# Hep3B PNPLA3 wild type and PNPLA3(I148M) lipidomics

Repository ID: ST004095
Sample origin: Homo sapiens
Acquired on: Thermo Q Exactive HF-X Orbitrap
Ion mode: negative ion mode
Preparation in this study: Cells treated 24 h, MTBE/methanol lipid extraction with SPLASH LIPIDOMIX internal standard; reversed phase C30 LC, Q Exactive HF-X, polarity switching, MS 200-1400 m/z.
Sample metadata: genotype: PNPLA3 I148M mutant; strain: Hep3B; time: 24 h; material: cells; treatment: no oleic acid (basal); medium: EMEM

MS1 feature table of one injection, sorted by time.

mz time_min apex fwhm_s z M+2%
773.6430 21.89 7.4e4 9 1 -
734.7483 21.89 5.7e4 12 - -
242.9945 21.89 5.6e4 10 - -
817.8389 21.89 5.2e4 11 - -
615.5029 21.89 4.5e4 13 - -
465.4311 21.89 4.0e4 13 - -
649.6507 21.90 9.9e4 16 - -
608.6075 21.90 6.3e4 11 - -
392.9563 21.90 5.3e4 21 - -
1013.8767 21.90 3.9e4 12 - -
525.4897 21.90 3.9e4 9 - -
595.5678 21.90 3.9e4 22 - -
387.0111 21.90 3.5e4 13 - -
643.5342 21.92 4.0e4 14 - -
460.1187 21.92 3.7e4 19 - -
265.1479 21.93 4.9e4 72 - -
249.0291 21.95 1.1e5 10 - -
572.9244 21.95 7.2e4 41 - -
469.9131 21.96 6.2e4 16 - -
229.9057 21.96 5.0e4 23 - -
248.9844 21.96 4.5e4 15 - -
231.9854 21.96 3.6e4 20 - -
248.8845 21.98 8.8e4 8 - -
557.5027 21.98 3.7e4 25 - -
536.8841 21.99 1.9e5 17 - -
367.9609 21.99 5.7e4 16 - -
566.9020 21.99 3.5e4 33 - -
296.8924 22.01 6.7e4 16 - -
364.8790 22.01 4.2e4 39 - -
204.9700 22.02 1.2e5 15 - -
430.0692 22.02 6.8e4 40 - -
528.9307 22.02 3.7e4 21 - -
656.8855 22.04 2.4e5 38 1 -
250.1088 22.04 7.8e4 10 - -
247.8196 22.04 7.4e4 8 - -
688.9574 22.04 4.0e4 18 - -
504.9366 22.05 3.1e5 27 1 -
248.8913 22.05 9.9e4 8 - -
248.9322 22.05 4.8e4 14 - -
537.9011 22.05 4.2e4 12 - -
503.9361 22.05 3.7e4 25 - -
286.0269 22.06 1.4e5 40 - -
407.1688 22.06 5.3e4 14 - -
597.5470 22.06 3.8e4 20 - -
273.9805 22.08 4.9e4 39 - -
696.6586 22.08 3.7e4 17 - -
274.9768 22.09 2.0e5 57 - -
410.9516 22.09 7.5e4 21 - -
248.9407 22.11 4.4e4 6 - -
751.7169 22.11 3.6e4 17 - -
1096.8569 22.14 4.2e4 12 - -
742.6326 22.14 3.6e4 17 - -
769.5707 22.15 7.7e4 8 1 -
777.6343 22.15 6.7e4 6 1 -
793.6296 22.17 1.9e5 11 1 -
859.5879 22.17 1.4e5 11 1 27
763.6049 22.17 7.7e4 20 - -
677.5421 22.17 4.3e4 13 - -
657.4747 22.17 3.8e4 26 - -
1095.8528 22.19 6.0e4 20 - -
839.6191 22.19 5.5e4 6 - -
811.5821 22.19 4.9e4 10 - -
844.5969 22.19 3.7e4 11 - -
743.6333 22.20 3.6e4 12 - -
249.0315 22.23 1.0e5 9 - -
444.8910 22.23 5.0e4 10 - -
495.4786 22.24 2.9e5 23 - -
468.8966 22.24 1.1e5 7 - -
719.7292 22.24 1.0e5 7 - -
566.5602 22.24 1.0e5 6 - -
761.7758 22.24 8.2e4 10 1 -
426.4038 22.24 7.3e4 18 - -
465.4311 22.24 5.6e4 6 - -
315.2540 22.24 4.7e4 126 - -
460.9434 22.24 4.4e4 7 - -
605.8887 22.24 3.9e4 19 - -
846.8751 22.24 3.7e4 15 - -
248.9279 22.24 3.7e4 23 - -
523.5097 22.26 2.3e5 16 - -
537.5255 22.26 2.3e5 19 - -
551.5410 22.26 1.8e5 38 - -
241.9960 22.26 1.4e5 5 - -
538.9597 22.26 1.4e5 44 - -
249.0353 22.26 1.1e5 11 - -
483.4420 22.26 1.1e5 177 - -
510.8815 22.26 1.1e5 17 - -
789.8062 22.26 8.5e4 7 1 -
498.1536 22.26 8.1e4 6 - -
242.9946 22.26 5.6e4 13 - -
636.6387 22.26 4.5e4 5 - -
873.9004 22.26 4.3e4 4 1 -
759.7968 22.26 3.9e4 7 - -
507.4781 22.26 3.8e4 9 - -
486.0029 22.26 3.8e4 6 - -
650.8687 22.26 3.6e4 61 - -
888.9216 22.26 3.5e4 12 - -
776.7949 22.26 3.5e4 19 - -
859.8862 22.27 3.8e4 12 - -
512.8789 22.27 3.7e4 20 - -
527.4509 22.27 3.7e4 9 - -
578.8690 22.29 8.3e4 18 - -
386.9398 22.29 5.9e4 19 - -
512.4771 22.29 3.6e4 19 - -
742.9226 22.30 5.5e4 58 - -
793.6296 22.32 1.7e5 4 - -
798.6065 22.32 1.6e5 5 1 -
330.0362 22.32 3.7e4 26 - -
295.9512 22.33 4.5e4 20 - -
844.5959 22.33 3.9e4 4 - -
1096.8570 22.33 3.6e4 4 - -
248.8872 22.35 1.4e5 19 - -
646.8568 22.35 6.1e4 55 - -
203.9286 22.35 4.2e4 25 - -
214.4716 22.35 4.1e4 9 - -
740.8472 22.35 3.9e4 29 - -
596.9188 22.36 3.7e4 22 - -
485.0000 22.38 1.9e5 6 - -
241.9961 22.38 1.4e5 4 - -
606.9473 22.38 9.5e4 16 - -
514.8934 22.38 8.4e4 9 - -
333.9380 22.38 7.6e4 9 - -
486.9965 22.38 6.8e4 5 - -
539.5052 22.38 5.7e4 7 - -
582.8806 22.38 5.7e4 9 - -
803.8228 22.38 5.6e4 7 - -
673.4807 22.38 5.1e4 7 - -
528.9311 22.38 4.4e4 15 - -
569.4956 22.38 4.4e4 16 - -
497.4583 22.38 4.3e4 21 - -
831.8544 22.38 4.1e4 16 - -
526.8553 22.38 3.7e4 13 - -
493.4629 22.38 3.6e4 7 - -
624.8682 22.38 3.5e4 41 - -
374.9067 22.39 1.6e5 15 - -
442.8941 22.39 1.4e5 16 - -
470.9721 22.39 1.4e5 16 - -
401.9258 22.39 6.8e4 9 - -
720.7328 22.39 6.1e4 4 - -
775.7910 22.39 5.4e4 7 - -
437.4002 22.39 3.8e4 30 - -
554.9335 22.39 3.8e4 33 - -
678.6855 22.39 3.5e4 34 - -
250.1088 22.41 5.7e4 20 - -
759.7963 22.41 3.9e4 10 - -
674.9348 22.42 7.1e4 58 - -
247.8197 22.42 6.1e4 20 - -
329.2334 22.42 4.2e4 46 - -
810.9101 22.42 3.6e4 70 - -
622.9214 22.42 3.5e4 16 - -
280.8984 22.44 4.9e4 19 - -
248.9406 22.44 4.7e4 21 - -
481.3325 22.45 9.8e4 75 - -
299.9798 22.48 3.6e4 12 - -
817.8383 22.54 4.3e4 31 - -
625.5781 22.58 3.5e4 55 - -
244.9006 22.68 1.4e5 194 - -
764.6085 22.68 3.7e4 51 - -
667.6255 22.69 9.5e4 157 - -
751.7170 22.71 4.3e4 32 - -
795.5887 22.71 3.9e4 17 - -
248.9451 22.75 9.2e4 33 - -
249.0329 22.75 7.9e4 15 - -
248.9483 22.79 6.2e4 6 - -
407.1689 22.79 3.9e4 20 - -
214.4699 22.82 4.8e4 10 - -
1030.8752 22.87 3.6e4 35 - -
249.0310 22.92 6.8e4 27 - -
249.0350 22.96 6.4e4 7 - -
621.4756 23.00 3.9e4 67 - -
795.6352 23.04 4.5e4 13 - -
214.4690 23.13 6.3e4 20 - -
795.5880 23.13 5.3e4 30 - -
812.5857 23.13 4.3e4 30 - -
658.4778 23.14 4.1e4 16 - -
843.5930 23.16 1.3e5 22 1 -
723.6268 23.16 4.0e4 124 - -
774.6449 23.16 3.8e4 14 - -
484.4455 23.16 3.6e4 94 - -
1079.8582 23.16 3.5e4 18 - -
825.6330 23.17 4.4e4 48 - -
569.4947 23.17 3.7e4 9 - -
723.6862 23.19 5.9e4 19 - -
639.5943 23.22 1.3e5 157 - -
473.2825 23.22 4.4e4 92 - -
777.6343 23.27 9.7e4 32 - -
659.4542 23.27 4.1e4 17 - -
702.5876 23.30 1.8e5 175 - -
529.4719 23.30 4.0e4 60 - -
585.5346 23.30 3.5e4 54 - -
497.4396 23.32 4.2e4 62 - -
599.5080 23.32 3.9e4 103 - -
686.5922 23.32 3.6e4 41 - -
860.8476 23.32 3.6e4 43 - -
709.6467 23.33 3.1e5 194 1 -
727.6006 23.33 1.3e5 149 1 -
1012.8746 23.33 8.7e4 119 - -
204.9701 23.33 7.3e4 10 - -
758.6503 23.33 5.5e4 24 - -
740.8479 23.33 4.4e4 11 - -
242.9946 23.33 3.8e4 10 - -
425.4002 23.35 2.8e5 139 - -
411.3845 23.35 1.4e5 174 1 -
468.4503 23.35 1.4e5 12 1 -
440.4191 23.35 1.0e5 72 1 -
621.6194 23.35 1.0e5 10 - -
248.9451 23.35 9.8e4 9 - -
248.9485 23.35 9.8e4 7 - -
248.8896 23.35 8.8e4 11 - -
383.3533 23.35 7.3e4 34 - -
348.9542 23.35 6.8e4 33 - -
498.1535 23.35 6.5e4 10 - -
1007.8977 23.35 5.9e4 17 1 -
486.9968 23.35 5.9e4 5 - -
525.4709 23.35 5.7e4 36 - -
640.9118 23.35 5.4e4 12 - -
204.0411 23.35 4.2e4 28 - -
295.9511 23.35 4.1e4 7 - -
595.5686 23.35 3.8e4 10 - -
441.3950 23.35 3.7e4 51 - -
701.5844 23.36 3.3e5 193 - -
1027.8665 23.36 3.2e5 195 1 -
609.5586 23.36 1.5e5 180 - -
524.5131 23.36 9.1e4 21 - -
455.4107 23.36 8.8e4 69 - -
248.8849 23.36 7.2e4 8 - -
552.5444 23.36 6.9e4 8 - -
242.1760 23.36 5.7e4 12 - -
299.2592 23.36 4.0e4 46 - -
713.6206 23.38 1.9e5 176 - -
471.4043 23.38 6.3e4 156 - -
681.6156 23.38 5.9e4 98 1 41
274.0880 23.38 3.5e4 19 - -
556.5021 23.39 1.5e5 155 1 -
714.8448 23.39 4.9e4 28 - -
297.0592 23.39 4.1e4 50 - -
214.4651 23.41 7.7e4 27 - -
249.0342 23.41 6.8e4 25 - -
685.5887 23.44 6.4e4 92 - -
608.6074 23.44 3.9e4 71 - -
1029.8729 23.47 9.0e4 194 1 -
825.6330 23.48 4.3e4 19 - -
741.5697 23.50 4.1e4 14 - -
615.5033 23.55 3.6e4 77 - -
687.4856 23.57 3.8e4 36 - -
583.5311 23.59 2.6e5 166 1 -
1013.8774 23.59 4.5e4 12 - -
456.4142 23.59 3.5e4 70 - -
581.5279 23.61 1.3e5 180 1 -
542.4867 23.61 5.4e4 83 - -
430.9272 23.61 3.9e4 67 - -
1008.9005 23.61 3.5e4 5 - -
369.3376 23.62 5.1e4 33 - -
683.6033 23.62 3.6e4 11 - -
569.5152 23.64 7.2e4 128 - -
732.6254 23.64 6.0e4 119 - -
482.3360 23.64 3.9e4 169 - -
214.4621 23.65 4.3e4 6 - -
1011.8712 23.67 1.0e5 153 - -
569.4950 23.68 4.2e4 17 - -
597.5468 23.74 5.9e4 42 - -
816.6077 23.78 4.1e4 102 - -
640.5956 23.81 6.9e4 154 - -
740.8475 23.81 3.7e4 9 - -
781.6082 23.85 7.1e4 15 - -
841.6276 23.85 3.6e4 49 - -
462.3228 23.87 8.0e4 151 1 -
812.5856 23.87 5.3e4 85 - -
649.5118 23.89 6.0e4 83 - -
227.9816 23.89 5.8e4 89 - -
1141.8430 23.90 4.5e4 42 - -
688.9572 23.90 3.8e4 68 - -
719.5869 23.93 1.3e5 151 - -
1097.8607 23.93 4.3e4 31 - -
581.1390 23.93 4.0e4 10 - -
528.4702 23.96 2.0e5 158 - -
724.6894 23.96 4.6e4 52 - -
686.5915 23.96 3.6e4 5 - -
711.6546 23.99 4.0e4 30 - -
743.5956 24.01 2.0e5 183 - -
248.9450 24.01 5.5e4 15 - -
1017.8376 24.01 5.0e4 99 - -
637.5907 24.01 4.7e4 47 - -
500.4389 24.02 1.4e5 156 - -
513.4520 24.02 1.0e5 157 - -
249.0325 24.02 5.6e4 18 - -
248.9484 24.02 5.6e4 9 - -
608.6073 24.02 4.1e4 61 - -
543.4445 24.02 4.0e4 26 - -
611.5627 24.04 1.9e5 155 - -
499.4182 24.04 3.7e4 97 - -
457.3884 24.05 8.2e4 158 - -
703.5907 24.05 5.7e4 50 - -
695.6556 24.07 7.3e4 156 - -
213.9105 24.07 4.6e4 65 - -
625.5782 24.10 3.5e4 64 - -
249.0296 24.11 3.9e4 8 - -
622.6230 24.11 3.6e4 35 - -
738.5830 24.16 6.6e4 126 - -
207.0884 24.16 3.6e4 71 - -
726.6453 24.17 2.9e5 194 - -
763.6045 24.17 1.3e5 100 - -
720.5901 24.17 7.9e4 63 1 29
629.4432 24.17 5.3e4 33 - -
1095.8531 24.19 1.4e5 83 - -
248.8861 24.19 4.5e4 11 - -
724.6894 24.19 3.8e4 19 - -
735.5821 24.20 3.1e5 156 - -
799.6097 24.20 1.4e5 98 - -
715.6131 24.23 1.0e5 99 - -
657.4747 24.23 7.3e4 97 - -
795.5879 24.23 6.2e4 56 1 -
741.5692 24.23 4.0e4 9 - -
627.5391 24.25 4.0e4 26 - -
736.5855 24.26 1.7e5 156 - -
769.5706 24.28 1.4e5 98 - -
610.5616 24.28 6.4e4 187 - -
687.4851 24.28 4.1e4 12 - -
717.6115 24.28 4.1e4 92 - -
214.4652 24.29 7.7e4 47 - -
743.6327 24.29 4.4e4 136 - -
650.8679 24.29 4.3e4 11 - -
1044.8579 24.29 3.6e4 23 - -
612.5652 24.31 9.3e4 157 - -
513.4336 24.31 6.0e4 86 - -
277.1446 24.31 4.6e4 44 - -
714.6240 24.32 1.0e5 149 - -
757.6465 24.32 9.2e4 147 - -
668.6271 24.32 5.9e4 14 - -
248.9485 24.32 4.9e4 10 - -
774.6446 24.32 4.4e4 84 - -
730.6570 24.32 3.6e4 4 - -
398.3721 24.34 6.4e4 8 - -
493.4628 24.34 3.8e4 58 - -
485.4199 24.35 1.1e5 157 - -
248.8889 24.35 6.3e4 17 - -
737.5805 24.37 1.4e5 156 - -
570.5179 24.37 4.5e4 30 - -
541.4846 24.38 1.1e5 77 - -
748.6190 24.38 9.7e4 152 - -
727.6485 24.38 9.5e4 154 - -
248.9450 24.38 7.0e4 10 - -
514.4545 24.38 4.4e4 44 - -
1013.8767 24.38 3.6e4 16 - -
716.6165 24.40 5.5e4 57 - -
308.9163 24.40 3.7e4 30 - -
1096.8569 24.41 8.7e4 59 1 -
744.5991 24.46 1.1e5 193 - -
839.6184 24.49 8.5e4 40 1 -
770.5745 24.49 7.8e4 102 - -
486.4230 24.49 4.4e4 172 - -
794.6327 24.50 1.6e5 97 - -
229.9055 24.50 4.3e4 53 - -
815.6045 24.52 1.7e5 98 - -
471.3872 24.56 5.3e4 30 - -
771.5775 24.56 3.7e4 14 - -
687.4854 24.58 4.1e4 25 - -
1013.8773 24.61 3.6e4 6 - -
243.1601 24.61 3.5e4 41 - -
1018.8402 24.62 4.0e4 43 1 -
831.6480 24.62 3.6e4 40 - -
713.5378 24.64 4.9e4 94 - -
861.5925 24.65 9.7e4 38 - -
793.6295 24.67 3.0e5 99 - -
658.4778 24.67 3.7e4 36 - -
782.6112 24.67 3.6e4 27 - -
1079.8587 24.68 4.5e4 84 - -
249.0303 24.70 5.1e4 46 - -
1142.8459 24.70 3.5e4 38 - -
677.5436 24.73 5.3e4 99 - -
741.5695 24.73 4.4e4 38 - -
845.5977 24.74 5.0e4 45 - -
811.5819 24.76 1.0e5 97 - -
816.5649 24.76 3.9e4 13 - -
841.6272 24.79 4.7e4 18 - -
685.5060 24.80 6.4e4 95 - -
469.4263 24.80 3.7e4 11 - -
214.4627 24.82 7.0e4 11 - -
686.5089 24.85 3.8e4 37 - -
280.9831 24.86 5.5e4 14 - -
248.9450 24.86 4.8e4 5 - -
777.6342 24.88 1.2e5 97 - -
860.5907 24.89 2.3e5 98 - -
1044.8564 24.89 3.5e4 29 - -
742.6319 24.91 6.0e4 18 - -
778.6378 24.92 6.2e4 59 - -
696.6583 24.92 4.6e4 27 - -
248.8896 24.92 4.5e4 32 - -
659.4539 24.92 3.7e4 44 - -
571.4762 24.94 4.9e4 16 - -
823.6235 24.94 4.0e4 14 - -
569.4946 24.94 3.9e4 20 - -
214.4655 24.95 6.8e4 12 - -
762.6011 24.97 2.5e5 102 - -
229.9370 24.97 5.0e4 15 - -
795.6350 24.97 4.8e4 21 - -
249.0343 24.97 4.6e4 19 - -
764.6077 24.97 4.5e4 13 - -
300.9199 24.98 3.8e4 12 - -
815.5630 24.99 4.3e4 87 - -
843.5928 25.01 2.1e5 43 1 -
